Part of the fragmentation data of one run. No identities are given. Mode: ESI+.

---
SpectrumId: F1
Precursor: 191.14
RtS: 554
Mz: [122.0193, 138.0342, 140.0299, 145.1014, 148.0187, 150.0145, 166.0292, 168.0250, 173.0963, 191.1433]
height: [8, 8, 100, 4, 4, 33, 8, 89, 9, 24]

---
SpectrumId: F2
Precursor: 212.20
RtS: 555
Mz: [88.9529, 147.9455, 170.9619, 186.9781, 188.9734, 206.9840, 209.9936, 212.2013]
height: [5, 4, 6, 5, 100, 73, 4, 78]

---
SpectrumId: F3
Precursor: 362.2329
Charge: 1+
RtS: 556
Mz: [88.0396, 91.0545, 105.0703, 129.0699, 155.1068, 174.0916, 175.0757, 192.1021, 210.1128, 212.0917, 344.2238, 345.1339, 362.2362]
height: [5, 13, 7, 8, 4, 40, 7, 100, 60, 9, 12, 11, 23]

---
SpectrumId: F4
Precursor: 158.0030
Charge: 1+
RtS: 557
Mz: [78.9972, 97.0076, 106.9919, 125.0024]
height: [9, 45, 45, 100]

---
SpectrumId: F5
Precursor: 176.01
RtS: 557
Mz: [97.0078, 106.9921, 125.0027, 138.0343, 148.0187, 158.0032, 166.0293, 176.0136]
height: [26, 37, 100, 4, 14, 23, 16, 17]

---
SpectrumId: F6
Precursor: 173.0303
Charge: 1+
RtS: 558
Mz: [99.0032, 122.0192, 132.0035, 150.0141, 173.0301]
height: [12, 68, 23, 100, 5]

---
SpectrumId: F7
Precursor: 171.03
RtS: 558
Mz: [78.9972, 97.0077, 120.0237, 130.0080, 148.0186]
height: [9, 75, 46, 55, 100]

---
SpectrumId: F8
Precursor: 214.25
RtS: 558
Mz: [90.9034, 122.0195, 131.9300, 132.0037, 149.9407, 150.0144, 166.0294, 167.9511, 172.9568, 178.9891, 188.9733, 190.9687, 191.0250, 206.9840, 208.9796, 214.2533]
height: [3, 6, 6, 4, 23, 21, 2, 2, 2, 2, 12, 7, 3, 9, 34, 100]

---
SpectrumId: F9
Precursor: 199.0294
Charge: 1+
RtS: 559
Mz: [97.0076, 106.9919, 125.0024, 148.0184, 158.0029, 176.0133]
height: [18, 44, 100, 4, 47, 28]

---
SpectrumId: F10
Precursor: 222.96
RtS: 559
Mz: [149.0236, 176.9808, 177.0548, 178.9713, 194.9662, 194.9914, 199.9967, 222.9614]
height: [100, 24, 22, 31, 5, 6, 23, 65]

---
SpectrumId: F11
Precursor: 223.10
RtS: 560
Mz: [149.0236, 176.9808, 177.0548, 178.9713, 194.9663, 194.9915, 199.9967]
height: [100, 23, 22, 26, 4, 5, 24]

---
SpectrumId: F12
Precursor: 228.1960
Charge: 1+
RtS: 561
Mz: [81.0701, 83.0857, 85.0650, 91.0542, 93.0700, 95.0856, 97.0649, 97.1013, 105.0699, 107.0856, 109.1013, 111.0805, 111.1168, 119.0857, 121.1013, 123.0804, 123.1169, 133.1013, 135.1170, 137.0962, 147.1170, 149.1326, 151.1482, 163.9406, 175.1483, 193.1590, 211.1696, 228.1962]
height: [40, 37, 6, 6, 12, 100, 9, 28, 7, 8, 67, 11, 5, 21, 6, 4, 8, 24, 8, 9, 14, 9, 14, 6, 81, 33, 11, 15]

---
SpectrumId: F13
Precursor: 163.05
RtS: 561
Mz: [122.0193, 138.0343, 140.0299, 163.0461]
height: [10, 8, 100, 58]

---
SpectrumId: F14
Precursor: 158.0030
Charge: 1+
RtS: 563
Mz: [78.9972, 97.0076, 106.9919, 125.0024, 148.0184]
height: [10, 46, 46, 100, 4]

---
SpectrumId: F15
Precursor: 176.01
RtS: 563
Mz: [78.9972, 97.0077, 106.9920, 125.0026, 138.0343, 148.0186, 158.0031, 166.0293, 176.0136]
height: [4, 26, 38, 100, 5, 15, 23, 18, 17]

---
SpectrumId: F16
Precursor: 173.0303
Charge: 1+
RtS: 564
Mz: [99.0033, 122.0193, 132.0036, 150.0142, 173.0302]
height: [12, 68, 24, 100, 5]

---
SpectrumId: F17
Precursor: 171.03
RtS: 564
Mz: [78.9973, 97.0078, 120.0238, 130.0081, 148.0187]
height: [9, 73, 46, 56, 100]

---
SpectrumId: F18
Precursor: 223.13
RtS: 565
Mz: [149.0237, 176.9809, 177.0550, 178.9715, 194.9664, 194.9915, 199.9969, 223.1333]
height: [100, 32, 23, 30, 5, 6, 30, 26]

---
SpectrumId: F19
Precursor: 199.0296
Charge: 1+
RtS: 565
Mz: [78.9972, 97.0077, 106.9920, 125.0026, 148.0186, 158.0030, 176.0135]
height: [4, 19, 44, 100, 5, 48, 29]

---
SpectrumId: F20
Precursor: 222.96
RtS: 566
Mz: [149.0237, 176.9810, 177.0550, 178.9715, 194.9665, 194.9916, 199.9969, 222.9616]
height: [100, 32, 21, 35, 5, 7, 31, 74]

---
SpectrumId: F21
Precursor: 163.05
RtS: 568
Mz: [122.0195, 138.0345, 140.0301, 163.0462]
height: [10, 8, 100, 58]

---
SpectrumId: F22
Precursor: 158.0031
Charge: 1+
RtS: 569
Mz: [78.9972, 97.0076, 106.9919, 125.0025, 148.0185]
height: [8, 44, 43, 100, 4]

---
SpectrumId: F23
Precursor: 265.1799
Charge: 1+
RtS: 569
Mz: [81.0701, 95.0857, 105.0700, 107.0857, 119.0862, 131.0857, 133.1019, 135.0804, 145.1015, 159.1172, 163.1122, 173.0964, 173.1332, 182.8397, 191.1070, 201.1642, 205.1229, 218.9347, 219.1388, 219.1743, 222.9605, 223.9403, 223.9650, 233.1183, 241.8762, 247.1697, 248.0657, 265.1804]
height: [5, 5, 5, 6, 5, 8, 5, 5, 28, 26, 7, 5, 6, 6, 18, 26, 13, 5, 11, 8, 6, 5, 7, 4, 10, 100, 10, 41]

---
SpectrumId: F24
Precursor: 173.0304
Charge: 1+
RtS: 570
Mz: [99.0033, 122.0193, 132.0036, 150.0142, 173.0302]
height: [13, 70, 24, 100, 5]

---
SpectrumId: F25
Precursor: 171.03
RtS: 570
Mz: [78.9973, 97.0078, 120.0238, 130.0081, 148.0187]
height: [9, 76, 47, 57, 100]

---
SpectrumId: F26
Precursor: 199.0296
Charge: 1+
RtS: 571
Mz: [78.9972, 97.0077, 106.9920, 125.0025, 148.0186, 158.0030, 176.0135]
height: [4, 19, 44, 100, 5, 46, 27]

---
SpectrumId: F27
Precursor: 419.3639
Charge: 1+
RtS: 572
Mz: [81.0702, 85.0652, 91.0544, 95.0493, 95.0857, 105.0701, 107.0858, 109.0650, 109.1013, 117.0701, 119.0856, 121.1012, 123.0805, 131.0858, 133.1013, 143.0859, 145.1017, 149.0964, 151.0755, 157.1017, 159.0804, 159.1171, 161.0959, 169.0862, 171.1169, 355.3007, 384.3267, 401.3545]
height: [18, 5, 9, 10, 12, 78, 18, 19, 11, 32, 12, 10, 10, 41, 5, 12, 18, 8, 5, 12, 8, 11, 10, 8, 5, 12, 100, 25]

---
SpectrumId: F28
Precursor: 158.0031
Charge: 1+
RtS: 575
Mz: [78.9972, 97.0077, 106.9920, 125.0025, 148.0186]
height: [9, 45, 43, 100, 5]

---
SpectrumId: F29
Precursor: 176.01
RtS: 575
Mz: [78.9973, 97.0078, 106.9921, 125.0027, 138.0344, 148.0187, 158.0032, 166.0294, 176.0138]
height: [4, 26, 36, 100, 5, 17, 22, 22, 17]

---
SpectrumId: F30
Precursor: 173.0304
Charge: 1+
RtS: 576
Mz: [99.0033, 122.0192, 132.0036, 150.0142, 173.0302]
height: [13, 70, 25, 100, 5]

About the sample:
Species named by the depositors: Pseudonitzschia
MS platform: Q-Exactive
Setting: coastal seawater site
Material: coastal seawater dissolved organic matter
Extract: unfiltered
Title: Pseudonitzschia Metabolomes
Tags: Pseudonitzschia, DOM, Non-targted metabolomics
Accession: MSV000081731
